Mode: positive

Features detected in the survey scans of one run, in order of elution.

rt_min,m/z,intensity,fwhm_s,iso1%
6.42,866.297,3.0e0,5,-
6.43,115.969,1.9e1,6,-
6.43,201.006,9.1e0,3,-
6.46,145.935,1.9e1,6,-
6.47,156.973,1.3e1,3,-
6.47,102.017,7.1e0,8,-
6.47,730.221,7.1e0,6,-
6.50,142.965,8.1e0,3,-
6.50,103.960,3.0e0,11,-
6.50,217.865,2.0e0,5,-
6.53,110.020,2.4e1,21,-
6.53,114.975,1.3e1,7,-
6.54,100.512,1.6e1,6,-
6.54,102.512,3.4e0,4,-
6.55,102.094,7.9e0,6,-
6.55,1576.205,2.0e0,3,-
6.55,171.157,5.1e0,5,-
6.55,315.189,5.1e0,4,-
6.55,101.072,3.0e0,3,-
6.56,112.521,7.1e0,5,-
6.57,111.985,2.8e1,12,-
6.57,147.967,6.1e0,4,-
6.58,566.243,4.1e0,2,-
6.59,549.310,1.7e1,3,-
6.59,117.961,9.2e0,3,-
6.59,184.983,9.1e0,5,-
6.59,117.936,7.9e0,6,-
6.60,729.388,9.7e0,4,-
6.60,301.269,6.1e0,4,-
6.60,165.992,5.1e0,5,-
6.60,142.964,9.1e0,3,-
6.60,947.225,4.1e0,2,-
6.61,145.933,1.3e1,7,-
6.61,111.521,9.1e0,9,-
6.61,109.976,4.1e0,6,-
6.61,155.978,4.1e0,3,-
6.63,112.017,3.3e1,43,-
6.63,125.960,5.1e0,2,-
6.63,1017.473,3.0e0,3,-
6.64,171.997,1.8e1,4,-
6.64,113.015,8.1e0,7,-
6.65,115.967,1.7e1,11,-
6.65,241.885,1.2e1,14,-
6.66,110.523,3.0e0,4,-
6.69,124.955,5.0e0,7,-
6.70,114.971,1.3e1,7,-
6.71,112.521,9.1e0,5,-
6.71,275.901,3.0e0,6,-
6.71,557.177,8.1e0,4,-
6.71,307.881,2.0e0,8,-
6.72,111.984,2.3e1,7,-
6.72,139.991,1.5e1,7,-
6.72,143.039,5.1e0,12,-
6.73,317.246,7.1e0,4,-
6.74,110.022,2.2e1,5,-
6.74,112.954,1.3e1,4,-
6.74,165.995,5.1e0,5,-
6.75,110.017,1.9e1,5,-
6.75,100.012,8.1e0,3,-
6.75,149.955,8.1e0,5,-
6.76,115.970,1.7e1,5,-
6.76,145.936,1.6e1,6,-
6.77,159.969,1.4e1,5,-
6.77,111.519,1.2e1,10,-
6.77,102.013,6.7e0,3,-
6.77,100.513,1.3e1,4,-
6.77,156.970,1.3e1,3,-
6.78,158.002,1.3e1,8,-
6.81,143.032,3.0e0,5,-
6.82,201.012,6.1e0,4,-
6.82,129.947,3.0e0,8,-
6.82,112.019,3.1e1,7,-
6.82,126.955,8.2e0,8,-
6.82,142.967,8.1e0,3,-
6.83,143.956,1.1e1,4,-
6.83,176.977,7.8e0,2,-
6.84,127.974,4.1e0,5,-
6.85,116.971,2.0e0,4,-
6.87,113.018,3.4e0,3,-
6.87,101.509,4.1e0,4,-
6.87,171.148,4.1e0,6,-
6.87,391.285,4.1e0,5,-
6.88,169.978,2.0e1,14,-
6.88,112.968,1.6e1,3,-
6.89,139.988,1.7e1,4,-
6.89,143.008,3.0e0,4,-
6.90,156.977,1.2e1,5,-
6.92,258.883,1.1e1,6,-
6.92,549.321,4.1e0,6,-
6.92,129.948,3.0e0,3,-
6.93,115.966,2.1e1,6,-
6.93,110.517,4.1e0,4,-
6.94,117.934,9.1e0,6,-
6.94,102.038,4.1e0,3,-
6.96,171.997,1.5e1,5,-
6.96,199.996,8.2e0,5,-
6.97,110.018,2.0e1,10,-
6.97,159.969,1.6e1,3,-
6.97,100.014,1.1e1,3,-
6.97,112.957,9.1e0,7,-
6.98,130.009,8.1e0,4,-
6.98,304.884,3.0e0,5,-
6.98,114.082,3.0e0,4,-
6.99,139.989,1.6e1,5,-
7.00,1461.465,3.0e0,3,-
7.01,130.014,7.2e0,3,-
7.02,187.940,5.1e0,5,-
7.02,138.982,3.0e0,5,-
7.03,241.882,1.0e1,3,-
7.03,125.964,2.0e0,4,-
7.04,176.979,8.1e0,3,-
7.04,129.960,7.1e0,5,-
7.04,149.032,4.3e0,3,-
7.05,142.966,1.1e1,5,-
7.05,153.978,4.1e0,3,-
7.07,111.520,8.1e0,11,-
7.07,112.521,5.8e0,5,-
7.07,101.510,3.0e0,4,-
7.09,130.009,1.0e1,7,-
7.09,139.016,5.9e0,3,-
7.10,185.570,2.0e0,6,-
7.11,365.137,2.1e1,7,-
7.11,100.510,1.6e1,22,-
7.11,213.896,4.1e0,5,-
7.11,561.302,2.0e0,4,-
7.13,307.093,1.9e1,6,-
7.13,135.124,8.1e0,4,-
7.14,266.068,2.6e1,4,-
7.14,158.003,1.9e1,8,-
7.14,117.964,8.1e0,4,-
7.14,126.965,7.1e0,7,-
7.15,113.022,5.1e0,5,-
7.15,107.095,3.0e0,5,-
7.15,249.163,3.0e0,4,-
7.16,266.064,2.5e1,3,-
7.16,110.017,2.4e1,4,-
7.17,383.152,2.3e1,5,-
7.17,112.959,1.6e1,6,-
7.17,171.115,6.1e0,4,-
7.17,149.023,5.1e0,2,-
7.17,125.960,2.0e0,5,-
7.18,137.978,5.1e0,3,-
7.19,267.061,1.0e1,4,-
7.19,159.975,1.0e1,4,-
7.19,112.521,6.1e0,3,-
7.20,497.161,1.1e1,5,-
7.20,170.981,4.1e0,6,-
7.20,294.219,1.3e1,3,-
7.20,149.952,8.2e0,6,-
7.20,124.957,7.1e0,6,-
7.20,159.118,5.1e0,4,-
7.20,427.129,4.1e0,4,-
7.21,165.064,3.0e0,6,-
7.22,498.126,3.0e0,4,-
7.23,172.001,2.0e1,4,-
7.23,661.293,1.4e1,5,-
7.23,236.944,9.1e0,4,-
7.23,163.043,6.1e0,4,-
7.23,102.507,3.3e0,4,-
7.25,114.968,1.5e1,4,-
7.25,137.131,3.0e0,6,-
7.26,102.089,8.1e0,4,-
7.26,258.892,7.1e0,5,-
7.27,137.986,3.0e0,3,-
7.28,140.998,9.0e0,7,-
7.28,124.952,7.1e0,3,-
7.30,182.986,1.3e1,6,-
7.30,125.984,4.1e0,4,-
7.30,187.965,4.1e0,5,-
7.31,111.988,2.6e1,4,-
7.31,154.990,1.8e1,3,-
7.31,100.510,1.8e1,42,-
7.31,139.994,1.6e1,3,-
7.33,184.984,1.5e1,4,-
7.33,110.521,4.1e0,3,-
7.33,109.981,3.0e0,4,-
7.34,115.967,2.2e1,10,-
7.34,112.518,8.7e0,7,-
7.35,129.953,7.1e0,4,-
7.36,143.959,1.2e1,4,-
7.37,100.011,7.1e0,17,-
7.37,527.171,2.2e1,2,-
7.39,102.125,5.1e0,9,-
7.40,159.967,2.3e1,5,-
7.40,112.963,1.2e1,4,-
7.40,117.935,7.1e0,6,-
7.41,111.987,2.4e1,4,-
7.43,111.520,1.2e1,13,-
7.43,102.013,6.7e0,9,-
7.46,171.998,1.6e1,8,-
7.46,101.013,5.1e0,5,-
7.48,139.992,2.0e1,3,-
7.48,112.961,1.9e1,4,-
7.48,258.891,1.4e1,4,-
7.48,101.504,4.1e0,5,-
7.48,102.129,4.1e0,9,-
7.49,112.019,3.1e1,14,-
7.49,147.120,2.1e1,6,-
7.49,154.996,1.4e1,5,-
7.49,145.930,1.2e1,5,-
